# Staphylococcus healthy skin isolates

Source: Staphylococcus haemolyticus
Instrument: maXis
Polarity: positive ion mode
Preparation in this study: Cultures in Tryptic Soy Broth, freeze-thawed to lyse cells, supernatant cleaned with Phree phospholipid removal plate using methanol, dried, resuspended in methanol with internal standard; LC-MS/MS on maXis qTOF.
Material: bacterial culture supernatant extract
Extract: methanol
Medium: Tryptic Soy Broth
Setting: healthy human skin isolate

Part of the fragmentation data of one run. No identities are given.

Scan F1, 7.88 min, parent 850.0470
[809.008 17, 808.989 12, 807.999 100, 807.904 15, 695.974 8, 693.997 14, 676.911 11, 675.975 9, 675.940 10, 675.884 8, 637.221 8, 635.999 9, 563.968 13, 543.961 11, 543.911 8, 524.932 11, 493.360 8, 493.296 8, 490.301 11, 490.280 12, 489.284 35, 451.929 17, 443.249 8, 435.098 8, 388.981 14, 387.939 10, 362.317 9, 343.146 10, 310.291 11, 303.114 11, 265.071 8, 254.957 11, 235.091 9, 228.892 9, 225.008 9, 165.952 10]

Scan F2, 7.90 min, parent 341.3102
[285.157 86, 229.894 30, 186.129 100, 169.121 80, 111.119 59, 96.092 87]

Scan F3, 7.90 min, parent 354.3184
[354.318 75, 352.365 10, 352.332 10, 332.310 15, 331.309 100, 331.258 14, 313.296 23, 149.095 9, 140.887 13, 133.092 13, 79.026 9]

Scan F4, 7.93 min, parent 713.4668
[695.448 4, 639.401 4, 602.341 19, 602.294 3, 601.341 25, 584.324 6, 583.323 25, 546.285 8, 545.272 42, 528.315 8, 528.253 6, 527.269 19, 490.220 11, 489.215 37, 489.142 4, 472.228 7, 471.189 13, 435.282 10, 416.178 9, 415.174 13, 415.132 3, 415.093 3, 381.221 4, 380.216 19, 379.211 73, 324.153 9, 324.115 4, 323.148 100, 267.127 3, 259.172 13, 219.176 7, 217.111 5, 205.119 8, 203.102 3, 163.110 22, 149.062 6]

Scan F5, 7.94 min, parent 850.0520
[850.049 53, 814.500 9, 808.990 25, 808.006 100, 807.872 13, 780.395 9, 736.456 15, 735.389 9, 678.947 10, 676.968 9, 596.977 9, 543.972 26, 523.976 9, 490.995 12, 489.295 10, 489.253 8, 480.003 13, 472.939 17, 456.233 13, 451.962 13, 431.902 8, 411.929 11, 388.980 17, 360.945 9, 339.932 8, 323.144 13, 301.148 12, 297.928 13, 290.930 8, 215.143 11, 188.962 17, 165.939 12, 162.031 14, 162.003 12, 158.073 13, 134.050 16]

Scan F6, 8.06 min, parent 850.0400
[808.981 23, 808.923 11, 808.009 100, 807.945 27, 807.826 11, 778.990 9, 682.978 11, 677.935 8, 675.979 33, 655.969 9, 622.547 6, 615.196 6, 584.953 8, 563.969 7, 563.915 11, 541.970 6, 475.321 7, 452.934 5, 441.982 9, 437.173 6, 432.944 7, 409.849 7, 403.785 9, 388.938 6, 359.959 6, 339.950 5, 331.952 11, 319.928 22, 301.947 6, 293.891 5, 284.945 13, 254.971 5, 213.056 5, 195.067 9, 194.953 7, 161.029 14]

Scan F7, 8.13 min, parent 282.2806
[282.284 100, 265.135 15, 244.851 11, 237.106 18, 180.189 3, 149.132 11, 142.110 5, 124.114 10]

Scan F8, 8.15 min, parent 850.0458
[846.503 10, 829.613 4, 809.207 5, 809.036 8, 808.965 5, 808.001 100, 807.923 8, 802.360 5, 675.992 13, 675.893 5, 607.234 4, 594.549 5, 563.979 13, 552.065 6, 551.912 5, 543.954 6, 523.936 5, 500.973 6, 495.955 8, 491.776 6, 485.360 8, 471.259 5, 460.987 7, 448.720 7, 441.990 6, 429.938 6, 425.244 7, 421.694 5, 357.951 7, 320.905 8, 319.925 10, 319.122 9, 299.904 11, 291.344 6, 255.953 6, 250.918 8]

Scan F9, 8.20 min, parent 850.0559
[847.510 36, 847.172 8, 810.019 10, 808.979 33, 808.092 8, 807.998 100, 807.931 28, 675.988 31, 655.976 10, 649.858 8, 643.115 13, 627.985 11, 582.771 11, 563.986 22, 543.954 18, 541.948 9, 465.292 9, 461.395 9, 458.705 11, 449.138 8, 447.210 13, 438.227 9, 432.940 9, 431.939 11, 429.943 9, 339.942 16, 328.961 17, 320.924 8, 317.943 13, 299.927 8, 259.942 11, 259.179 9, 235.925 11, 228.911 13, 225.934 10, 220.175 13]

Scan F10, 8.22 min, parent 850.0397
[850.040 60, 847.306 5, 809.004 26, 808.004 100, 807.810 4, 805.703 4, 791.967 5, 695.978 5, 675.978 17, 563.968 7, 544.929 5, 543.964 5, 523.971 8, 472.970 5, 431.961 7, 411.939 7, 407.154 5, 406.179 4, 359.948 7, 346.982 4, 332.821 4, 319.941 5, 300.919 6, 299.930 9, 267.077 4, 264.860 5, 259.953 5, 257.933 4, 249.896 5, 246.923 6, 244.108 5, 236.962 6, 234.960 6, 227.887 5, 210.925 6, 205.127 4]

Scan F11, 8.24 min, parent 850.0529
[850.055 30, 847.350 6, 846.480 5, 810.024 8, 809.011 18, 808.822 5, 808.005 100, 807.905 8, 696.986 8, 679.900 7, 675.976 19, 655.969 14, 564.048 5, 563.970 7, 543.918 5, 517.781 6, 491.461 5, 477.962 7, 472.898 5, 471.956 6, 465.358 5, 461.003 7, 459.272 6, 445.382 6, 425.173 7, 403.950 5, 344.931 7, 337.934 6, 304.924 6, 299.928 14, 281.053 5, 237.979 6, 236.954 5, 228.921 8, 223.056 5, 165.947 6]

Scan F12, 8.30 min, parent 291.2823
[291.283 100, 286.162 5, 254.248 7, 139.094 6, 123.082 3]

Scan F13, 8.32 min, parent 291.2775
[291.281 100, 286.947 6]

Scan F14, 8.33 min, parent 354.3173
[354.319 89, 352.353 100, 352.304 22, 349.308 11, 340.811 18, 338.350 21, 335.090 7, 333.282 13, 332.309 18, 331.305 48, 326.272 10, 317.313 6, 317.066 11, 313.296 23, 252.271 15, 230.143 11, 177.119 25, 132.092 12, 99.062 25, 98.062 22, 97.106 20, 95.089 42, 88.108 16]

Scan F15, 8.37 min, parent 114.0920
[114.286 3, 114.126 6, 114.091 100, 114.063 16]

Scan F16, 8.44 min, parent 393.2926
[391.368 27, 391.301 23, 377.320 12, 280.187 14, 267.262 21, 259.246 10, 253.237 22, 252.939 14, 251.139 14, 169.025 25, 167.029 27, 150.008 12, 149.024 100, 109.103 42, 95.083 26]

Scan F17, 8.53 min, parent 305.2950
[305.296 100, 290.280 7, 280.843 7, 262.813 5, 261.177 7, 244.817 11, 192.034 8, 168.017 2, 107.966 4]

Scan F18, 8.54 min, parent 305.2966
[262.841 69, 162.899 100]

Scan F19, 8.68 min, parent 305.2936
[305.294 100, 303.290 9, 248.130 8, 160.109 9, 152.150 9]

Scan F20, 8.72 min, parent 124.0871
[124.086 100, 124.042 5, 123.965 5, 123.092 13]

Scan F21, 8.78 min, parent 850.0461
[850.045 56, 809.999 10, 808.996 16, 807.998 100, 807.875 9, 696.998 4, 695.986 3, 676.991 4, 675.985 16, 655.990 6, 655.949 4, 653.270 3, 635.966 4, 583.966 7, 563.965 6, 543.958 7, 523.959 5, 471.966 6, 451.948 6, 391.906 5, 359.946 6, 344.924 3, 328.008 3, 322.934 4, 319.939 3, 299.933 4, 299.917 4, 297.935 5, 276.971 4, 267.990 4, 254.976 3, 245.940 5, 245.917 4, 226.917 3, 224.205 3, 175.987 3]

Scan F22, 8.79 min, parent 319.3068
[319.306 100, 317.296 39, 317.218 6, 143.073 14]

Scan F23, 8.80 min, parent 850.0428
[850.050 40, 810.020 7, 809.005 46, 808.255 5, 808.003 100, 807.857 14, 675.989 17, 675.838 6, 655.983 9, 655.954 11, 655.844 6, 639.417 6, 635.908 6, 552.457 6, 545.966 9, 483.034 9, 451.950 7, 432.936 7, 431.952 5, 412.951 6, 357.959 6, 348.976 9, 330.964 7, 324.919 7, 319.913 7, 299.939 7, 299.907 8, 267.007 6, 256.973 7, 254.965 6, 248.913 15, 245.944 7, 245.002 6, 209.944 6, 208.965 9, 101.095 7]

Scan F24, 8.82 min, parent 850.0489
[850.038 55, 810.027 6, 809.019 11, 808.950 9, 807.998 100, 807.879 8, 807.814 6, 675.991 16, 655.973 9, 636.963 6, 583.971 6, 563.963 8, 543.972 7, 521.106 7, 461.988 6, 446.117 6, 431.947 10, 395.197 8, 389.115 5, 371.118 9, 359.916 5, 355.071 5, 352.875 6, 347.240 5, 329.988 8, 328.976 6, 312.753 6, 300.980 6, 299.065 7, 297.076 5, 288.000 6, 248.920 5, 244.217 7, 236.952 6, 218.086 5, 175.981 6]

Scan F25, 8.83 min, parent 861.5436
[805.485 9, 787.483 8, 750.421 17, 749.425 55, 732.344 10, 731.409 27, 694.377 25, 693.371 51, 691.412 7, 675.349 9, 639.202 7, 638.298 11, 638.237 10, 637.307 22, 619.285 12, 581.241 15, 563.228 16, 529.406 8, 528.305 31, 527.301 59, 527.239 8, 472.245 9, 471.237 72, 417.176 11, 416.175 32, 415.177 100, 309.137 15, 299.254 13, 276.164 9, 260.173 19, 260.148 8, 259.167 49, 220.180 11, 219.176 7, 163.119 29, 163.090 8]

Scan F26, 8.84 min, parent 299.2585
[95.089 100, 85.101 69]

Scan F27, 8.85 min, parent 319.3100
[319.312 100, 302.175 15, 176.078 11, 110.079 12]

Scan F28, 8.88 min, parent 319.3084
[319.312 100, 317.290 8, 302.184 6, 299.011 5, 111.107 9]

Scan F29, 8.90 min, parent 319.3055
[319.307 100, 317.290 17, 317.112 2, 314.124 6, 271.105 7, 241.139 6, 236.114 9, 171.118 11]

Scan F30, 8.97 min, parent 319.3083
[319.312 100, 277.260 3, 246.225 5, 220.201 7, 152.066 4, 126.057 8, 123.095 10]

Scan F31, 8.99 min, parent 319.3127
[319.311 100, 317.198 9, 317.114 8, 265.177 4, 217.102 8, 189.137 11, 98.103 8]

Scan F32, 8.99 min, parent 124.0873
[124.088 100, 124.047 8, 123.963 4, 123.090 16]

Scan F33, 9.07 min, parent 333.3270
[333.325 100, 331.310 13, 314.275 4, 165.137 4]

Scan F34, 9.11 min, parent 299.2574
[264.172 51, 254.164 57, 244.250 66, 243.227 100, 242.244 79, 207.209 52, 181.161 86, 153.115 57, 151.146 69]

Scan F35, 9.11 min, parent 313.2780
[313.275 100, 295.195 9, 270.264 7, 257.243 11, 239.239 8, 234.144 10, 223.061 7, 195.103 16, 143.150 16]

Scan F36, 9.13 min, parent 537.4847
[537.484 100, 535.343 4, 517.540 7, 517.495 8, 483.484 3, 447.470 4, 427.371 5, 357.064 7, 350.928 3, 329.145 5, 310.078 5, 299.285 4, 299.041 4, 298.085 3, 293.105 4, 285.266 5, 284.291 4, 282.277 24, 281.294 6, 280.226 9, 278.297 5, 253.029 5, 197.197 8, 125.135 7, 111.117 6, 97.096 7, 95.083 7]

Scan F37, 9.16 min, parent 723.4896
[686.432 7, 685.432 30, 665.477 11, 665.446 15, 664.455 56, 664.386 7, 663.451 100, 627.559 6, 608.432 11, 608.369 13, 607.597 8, 607.388 50, 607.342 10, 607.314 7, 553.335 8, 552.513 6, 552.299 10, 551.497 12, 551.329 29, 551.270 8, 551.218 7, 496.272 20, 496.171 6, 495.260 57, 441.201 6, 440.197 17, 440.130 10, 439.203 41, 384.153 7, 383.141 14, 328.103 7, 327.077 22, 308.125 6, 293.151 12, 252.048 10, 166.056 7]

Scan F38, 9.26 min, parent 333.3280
[333.324 100, 331.314 9, 315.305 4, 212.052 5, 209.125 6, 137.101 6, 123.086 4, 107.972 5]

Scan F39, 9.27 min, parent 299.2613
[280.232 50, 256.997 24, 137.134 100, 85.101 91]

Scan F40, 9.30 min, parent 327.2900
[327.287 100, 313.045 11, 311.013 9, 289.271 5, 279.913 4, 211.100 14, 109.099 15, 97.104 6]
